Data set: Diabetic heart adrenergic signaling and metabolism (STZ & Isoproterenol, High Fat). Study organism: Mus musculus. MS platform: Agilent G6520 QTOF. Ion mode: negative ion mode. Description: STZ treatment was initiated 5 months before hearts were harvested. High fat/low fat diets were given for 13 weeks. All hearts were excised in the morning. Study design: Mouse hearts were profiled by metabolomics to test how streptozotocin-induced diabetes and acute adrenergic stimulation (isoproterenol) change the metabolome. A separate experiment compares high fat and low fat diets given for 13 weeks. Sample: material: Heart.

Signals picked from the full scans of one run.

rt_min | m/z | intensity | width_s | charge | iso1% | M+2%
26.58 | 682.357 | 2.0e3 | 13 | - | - | -
26.58 | 529.292 | 1.8e3 | 28 | - | - | -
26.58 | 715.371 | 1.7e3 | 15 | - | - | -
26.58 | 725.383 | 1.7e3 | 12 | - | - | -
26.58 | 711.354 | 1.7e3 | 33 | - | - | -
26.58 | 609.348 | 1.6e3 | 15 | - | - | -
26.58 | 757.389 | 1.6e3 | 9 | 1 | 56 | 64
26.60 | 643.363 | 3.0e3 | 23 | - | - | -
26.60 | 617.351 | 2.9e3 | 33 | - | - | -
26.60 | 727.373 | 2.6e3 | 10 | - | - | -
26.60 | 675.363 | 2.4e3 | 27 | 1 | 46 | -
26.60 | 501.268 | 2.3e3 | 27 | - | - | -
26.60 | 709.358 | 2.0e3 | 27 | - | - | -
26.60 | 671.354 | 2.0e3 | 8 | 1 | 62 | -
26.60 | 685.360 | 1.9e3 | 18 | - | - | -
26.60 | 674.368 | 1.8e3 | 28 | - | - | -
26.60 | 681.362 | 1.8e3 | 11 | - | - | -
26.60 | 713.365 | 1.6e3 | 15 | - | - | -
26.62 | 755.399 | 2.3e3 | 20 | - | - | -
26.62 | 729.367 | 1.9e3 | 27 | 1 | 66 | -
26.62 | 637.356 | 1.9e3 | 38 | - | - | -
26.62 | 789.366 | 1.7e3 | 20 | - | - | -
26.63 | 699.381 | 4.4e3 | 21 | 1 | 46 | 51
26.63 | 581.369 | 3.0e3 | 46 | - | - | -
26.63 | 434.298 | 2.9e3 | 42 | - | - | -
26.63 | 753.380 | 2.7e3 | 19 | 1 | 56 | -
26.63 | 729.376 | 1.8e3 | 10 | - | - | -
26.65 | 735.371 | 2.2e3 | 11 | - | - | -
26.65 | 462.273 | 1.7e3 | 22 | - | - | -
26.67 | 727.365 | 2.5e3 | 15 | - | - | -
26.67 | 287.914 | 2.4e3 | 116 | - | - | -
26.67 | 791.386 | 2.1e3 | 13 | - | - | -
26.68 | 673.368 | 3.7e3 | 32 | - | - | -
26.68 | 459.308 | 2.4e3 | 42 | - | - | -
26.68 | 737.368 | 1.8e3 | 17 | - | - | -
26.70 | 765.360 | 1.8e3 | 8 | - | - | -
26.73 | 433.298 | 9.6e3 | 44 | - | - | -
26.73 | 487.286 | 5.5e3 | 47 | - | - | -
26.73 | 234.924 | 5.4e3 | 270 | - | - | -
26.73 | 461.279 | 4.5e3 | 52 | - | - | -
26.73 | 447.278 | 3.3e3 | 69 | - | - | -
26.73 | 489.284 | 3.1e3 | 57 | - | - | -
26.73 | 435.284 | 2.4e3 | 28 | - | - | -
26.73 | 476.331 | 1.9e3 | 28 | - | - | -
26.75 | 463.279 | 2.3e3 | 54 | - | - | -
26.75 | 404.234 | 1.7e3 | 62 | - | - | -
26.78 | 455.135 | 3.9e3 | 10 | 1 | 33 | 45
26.78 | 449.292 | 3.5e3 | 52 | - | - | -
26.78 | 591.337 | 2.5e3 | 42 | - | - | -
26.78 | 275.223 | 2.1e3 | 44 | - | - | -
26.78 | 242.179 | 1.7e3 | 9 | - | - | -
26.80 | 407.282 | 6.2e3 | 57 | - | - | -
26.80 | 210.934 | 5.4e3 | 186 | - | - | -
26.80 | 390.256 | 2.7e3 | 35 | - | - | -
26.80 | 403.014 | 2.4e3 | 15 | 1 | 42 | -
26.80 | 488.288 | 2.2e3 | 34 | - | - | -
26.82 | 443.127 | 2.3e3 | 8 | - | - | -
26.82 | 401.153 | 2.2e3 | 12 | - | - | -
26.83 | 211.082 | 7.2e4 | 12 | 1 | 16 | 6
26.83 | 271.104 | 2.8e4 | 12 | 1 | 19 | 7
26.83 | 59.017 | 2.5e4 | 12 | 1 | 3 | -
26.83 | 325.036 | 1.9e4 | 15 | 1 | 21 | 38
26.83 | 289.060 | 1.2e4 | 15 | 1 | 24 | -
26.83 | 563.120 | 2.3e3 | 8 | 1 | 47 | 54
26.83 | 509.135 | 1.8e3 | 10 | 1 | 42 | -
26.85 | 93.037 | 4.6e4 | 12 | 1 | 7 | -
26.85 | 157.126 | 4.2e3 | 9 | - | - | -
26.85 | 679.220 | 3.7e3 | 8 | 1 | 58 | 60
26.85 | 408.284 | 1.7e3 | 54 | - | - | -
26.87 | 328.035 | 2.0e3 | 18 | - | - | -
26.87 | 230.989 | 1.7e3 | 13 | - | - | -
26.90 | 309.106 | 1.9e3 | 18 | - | - | -
26.93 | 399.056 | 2.7e3 | 18 | - | - | -
26.96 | 233.047 | 1.7e3 | 25 | - | - | -
26.98 | 171.141 | 4.3e3 | 9 | 1 | 14 | -
26.98 | 280.985 | 2.2e3 | 10 | - | - | -
27.00 | 248.976 | 5.2e3 | 36 | - | - | -
27.00 | 274.884 | 1.7e3 | 89 | - | - | -
27.03 | 285.101 | 1.9e4 | 13 | 1 | 24 | 11
27.03 | 330.981 | 4.2e3 | 8 | - | - | -
27.05 | 257.927 | 2.0e3 | 264 | - | - | -
27.08 | 444.976 | 3.0e3 | 8 | - | - | -
27.10 | 380.979 | 6.7e3 | 9 | 1 | 10 | -
27.16 | 430.976 | 7.3e3 | 8 | - | - | -
27.16 | 494.974 | 3.4e3 | 8 | - | - | -
27.16 | 287.914 | 2.0e3 | 41 | - | - | -
27.18 | 519.113 | 1.1e4 | 27 | 1 | 37 | 53
27.18 | 176.048 | 2.3e3 | 87 | - | - | -
27.20 | 199.172 | 2.3e3 | 10 | - | - | -
27.20 | 325.033 | 2.1e3 | 12 | - | - | -
27.23 | 480.972 | 3.4e3 | 9 | 1 | 13 | -
27.23 | 543.105 | 2.3e3 | 14 | - | - | -
27.26 | 466.138 | 3.5e3 | 20 | - | - | -
27.26 | 292.894 | 3.0e3 | 61 | - | - | -
27.30 | 465.141 | 9.6e3 | 5 | - | - | -
27.30 | 467.139 | 1.9e3 | 7 | - | - | -
27.33 | 359.121 | 3.4e3 | 15 | - | - | -
27.35 | 265.150 | 1.1e4 | 9 | 1 | 20 | 7
27.40 | 227.204 | 5.6e3 | 11 | 1 | 14 | -
27.41 | 543.102 | 3.3e3 | 17 | 1 | 49 | 44
27.41 | 427.141 | 2.7e3 | 17 | 1 | 40 | -
27.43 | 405.159 | 9.3e4 | 18 | 1 | 33 | 13
27.43 | 441.135 | 8.4e4 | 19 | 1 | 32 | 44
27.45 | 466.166 | 2.9e3 | 4 | - | - | -
27.48 | 241.219 | 4.0e3 | 11 | 1 | 21 | -
27.51 | 311.170 | 4.5e3 | 12 | 1 | 26 | -
27.58 | 421.229 | 1.3e4 | 9 | 1 | 26 | 10
27.58 | 713.188 | 1.7e3 | 44 | - | - | -
27.59 | 293.181 | 5.4e3 | 10 | 1 | 18 | 10
27.66 | 325.187 | 5.3e3 | 11 | 1 | 17 | -
27.68 | 255.235 | 2.3e4 | 11 | 1 | 20 | -
27.69 | 272.886 | 3.9e3 | 148 | - | - | -
27.71 | 337.207 | 1.7e3 | 9 | - | - | -
27.74 | 307.197 | 2.0e3 | 9 | - | - | -
27.81 | 339.203 | 2.8e3 | 10 | 1 | 23 | -
27.81 | 516.156 | 1.7e3 | 20 | - | - | -
27.83 | 517.152 | 2.1e3 | 25 | - | - | -
27.84 | 479.178 | 4.5e3 | 24 | 1 | 40 | 17
27.86 | 269.250 | 2.2e3 | 21 | - | - | -
27.88 | 515.154 | 4.3e3 | 27 | - | - | -
28.19 | 283.266 | 1.4e4 | 15 | 1 | 23 | -
28.19 | 461.281 | 1.8e3 | 52 | - | - | -
28.26 | 176.900 | 1.7e3 | 82 | - | - | -
28.32 | 173.960 | 2.1e3 | 134 | - | - | -
28.41 | 391.291 | 8.8e3 | 51 | - | - | -
28.42 | 331.270 | 1.4e4 | 53 | - | - | -
28.42 | 637.210 | 9.3e3 | 36 | - | - | -
28.42 | 465.129 | 1.6e3 | 27 | - | - | -
28.44 | 367.246 | 2.8e3 | 50 | - | - | -
28.46 | 599.234 | 1.2e4 | 35 | - | - | -
28.46 | 392.293 | 2.6e3 | 45 | 1 | 37 | -
28.49 | 635.211 | 1.6e4 | 35 | 1 | 50 | -
28.49 | 332.272 | 3.6e3 | 52 | - | - | -
28.51 | 600.237 | 6.2e3 | 33 | 1 | 48 | -
28.51 | 638.211 | 4.3e3 | 34 | 1 | 47 | 15
28.84 | 247.046 | 2.3e3 | 18 | - | - | -
28.89 | 275.108 | 1.9e3 | 90 | - | - | -
28.92 | 659.201 | 2.0e3 | 95 | - | - | -
28.97 | 289.062 | 1.9e3 | 53 | - | - | -
29.09 | 232.994 | 1.6e3 | 15 | - | - | -
29.15 | 325.030 | 2.1e3 | 100 | - | - | -
29.39 | 289.061 | 2.1e3 | 29 | - | - | -
29.40 | 390.312 | 2.1e3 | 65 | - | - | -
29.49 | 247.047 | 2.7e3 | 205 | - | - | -
29.53 | 329.290 | 1.0e4 | 67 | 1 | 28 | -
29.57 | 389.311 | 7.1e3 | 64 | - | - | -
29.57 | 312.910 | 2.0e3 | 97 | - | - | -
29.57 | 232.999 | 2.0e3 | 33 | - | - | -
29.60 | 233.047 | 2.0e3 | 57 | - | - | -
29.67 | 265.150 | 1.7e3 | 76 | - | - | -
29.67 | 176.901 | 1.6e3 | 41 | - | - | -
29.73 | 275.109 | 1.7e3 | 132 | - | - | -
29.92 | 176.899 | 1.7e3 | 56 | - | - | -
29.97 | 830.288 | 1.9e3 | 54 | - | - | -
30.05 | 829.286 | 2.6e3 | 56 | - | - | -
30.05 | 793.310 | 2.1e3 | 56 | - | - | -
30.10 | 831.286 | 1.9e3 | 46 | - | - | -
30.13 | 247.048 | 2.7e3 | 22 | - | - | -
30.13 | 263.008 | 2.1e3 | 42 | - | - | -
30.15 | 232.998 | 1.9e3 | 30 | - | - | -
30.16 | 289.062 | 2.3e3 | 99 | 1 | 22 | -
30.30 | 285.100 | 1.9e3 | 160 | - | - | -
30.40 | 247.046 | 2.5e3 | 10 | - | - | -
30.40 | 233.044 | 1.8e3 | 8 | - | - | -
30.40 | 263.011 | 1.7e3 | 10 | - | - | -
30.53 | 234.923 | 1.8e3 | 9 | - | - | -
30.61 | 233.000 | 2.0e3 | 42 | - | - | -
30.61 | 312.911 | 1.8e3 | 56 | - | - | -
30.78 | 233.047 | 2.2e3 | 70 | - | - | -
30.89 | 263.009 | 1.7e3 | 60 | - | - | -
31.06 | 325.030 | 2.3e3 | 155 | - | - | -
31.19 | 233.000 | 1.8e3 | 44 | - | - | -
31.28 | 807.991 | 1.8e3 | 307 | - | - | -
31.29 | 176.899 | 1.7e3 | 49 | - | - | -
31.44 | 247.047 | 3.0e3 | 78 | - | - | -
31.59 | 289.061 | 2.3e3 | 142 | - | - | -
31.86 | 275.108 | 1.7e3 | 54 | - | - | -
31.94 | 208.073 | 1.8e3 | 266 | - | - | -
32.06 | 285.101 | 1.7e3 | 83 | 1 | 21 | -
32.17 | 233.044 | 2.1e3 | 66 | - | - | -
32.37 | 234.926 | 1.8e3 | 12 | - | - | -
32.40 | 233.045 | 2.2e3 | 14 | - | - | -
32.49 | 247.047 | 3.3e3 | 120 | - | - | -
32.55 | 233.045 | 1.9e3 | 20 | - | - | -
32.67 | 210.933 | 1.9e3 | 96 | - | - | -
32.69 | 325.032 | 1.8e3 | 10 | - | - | -
32.70 | 233.000 | 2.1e3 | 92 | - | - | -
32.83 | 234.924 | 1.7e3 | 72 | - | - | -
32.87 | 271.102 | 2.1e3 | 167 | - | - | -
33.08 | 325.030 | 2.0e3 | 37 | - | - | -
33.10 | 176.899 | 1.8e3 | 126 | - | - | -
33.38 | 233.002 | 1.8e3 | 5 | - | - | -
33.41 | 233.045 | 2.0e3 | 82 | - | - | -
33.56 | 285.101 | 2.1e3 | 76 | - | - | -
33.66 | 247.046 | 3.1e3 | 82 | - | - | -
33.75 | 325.030 | 2.2e3 | 35 | - | - | -
33.81 | 233.001 | 2.0e3 | 80 | - | - | -
33.95 | 289.063 | 1.8e3 | 12 | - | - | -
34.21 | 233.045 | 1.6e3 | 19 | - | - | -
34.23 | 289.060 | 2.4e3 | 38 | - | - | -
